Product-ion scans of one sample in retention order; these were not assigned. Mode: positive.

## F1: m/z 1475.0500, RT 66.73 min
strong (>30%): 603.587 853.690 854.673 871.562 872.599 873.707 881.627 882.704 899.616 900.585
medium (5-30%): 604.677 849.657 875.709 1430.081

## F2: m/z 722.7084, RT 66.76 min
strong (>30%): 704.793
medium (5-30%): 646.798 664.692 686.902 703.968 705.638
weak (<5%): 184.087 423.312 524.764 599.765 662.827 663.647 666.757 687.701

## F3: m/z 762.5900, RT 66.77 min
strong (>30%): 184.048
medium (5-30%): 185.023 186.009 491.478 519.569 577.698 744.812 745.823
weak (<5%): 465.570 493.441 521.522 547.638 621.751 743.931

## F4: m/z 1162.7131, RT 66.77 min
strong (>30%): 559.564 563.471 603.583 769.645 990.872 1146.066
medium (5-30%): 457.484 551.526 561.479 576.431 577.438 602.255 605.254 825.838

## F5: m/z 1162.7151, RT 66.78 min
strong (>30%): 325.248 533.503 560.541 576.491 578.518 665.562 911.668 989.584 1067.786 1145.138
medium (5-30%): 415.305 429.366 522.216 574.512

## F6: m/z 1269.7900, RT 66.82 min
strong (>30%): 659.542 666.672 667.635 681.396 683.665 710.993 746.822 932.027 1238.637 1252.260 1253.252
medium (5-30%): 1004.072 1068.133 1212.104

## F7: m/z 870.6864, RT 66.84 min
strong (>30%): 184.045 685.727
medium (5-30%): 588.575 812.803 852.953
weak (<5%): 185.020 504.566 606.603 729.842 811.008 811.981 852.034 853.890

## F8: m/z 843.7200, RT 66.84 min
strong (>30%): 184.125 658.665 825.869
medium (5-30%): 185.153 702.756
weak (<5%): 587.725

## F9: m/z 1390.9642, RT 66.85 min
strong (>30%): 729.089 786.574 1373.583
medium (5-30%): 762.604 770.163 780.556 785.476 787.794 788.909 804.690 1271.038 1333.270 1335.010 1372.410

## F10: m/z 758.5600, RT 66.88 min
strong (>30%): 184.037
medium (5-30%): 281.054 364.292 367.386 392.325 395.472 502.540 503.407 617.645 740.799
weak (<5%): 264.295 420.439 429.140 739.923

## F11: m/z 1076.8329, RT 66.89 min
strong (>30%): 490.378
medium (5-30%): 392.351 524.650 525.635 552.677
weak (<5%): 491.275 553.666

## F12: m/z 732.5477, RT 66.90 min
strong (>30%): 184.045
medium (5-30%): 393.339 591.723 713.803 714.825 715.776
weak (<5%): 364.264 365.297 392.441 394.416 600.754 601.763

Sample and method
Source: Homo sapiens
MS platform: LTQ Orbitrap Velos
Preparation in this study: MPLEx chloroform/methanol extraction of cells; lipid (organic) phase dried and analysed by reversed-phase LC-MS/MS on LTQ Orbitrap Velos, positive mode, HSS T3 column.
Time: 48 h
Extract: MPLEx chloroform/methanol, lipid phase
Method: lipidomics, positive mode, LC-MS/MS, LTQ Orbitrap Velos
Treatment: icMERS-CoV infection
Material: primary human airway epithelial cells
Title: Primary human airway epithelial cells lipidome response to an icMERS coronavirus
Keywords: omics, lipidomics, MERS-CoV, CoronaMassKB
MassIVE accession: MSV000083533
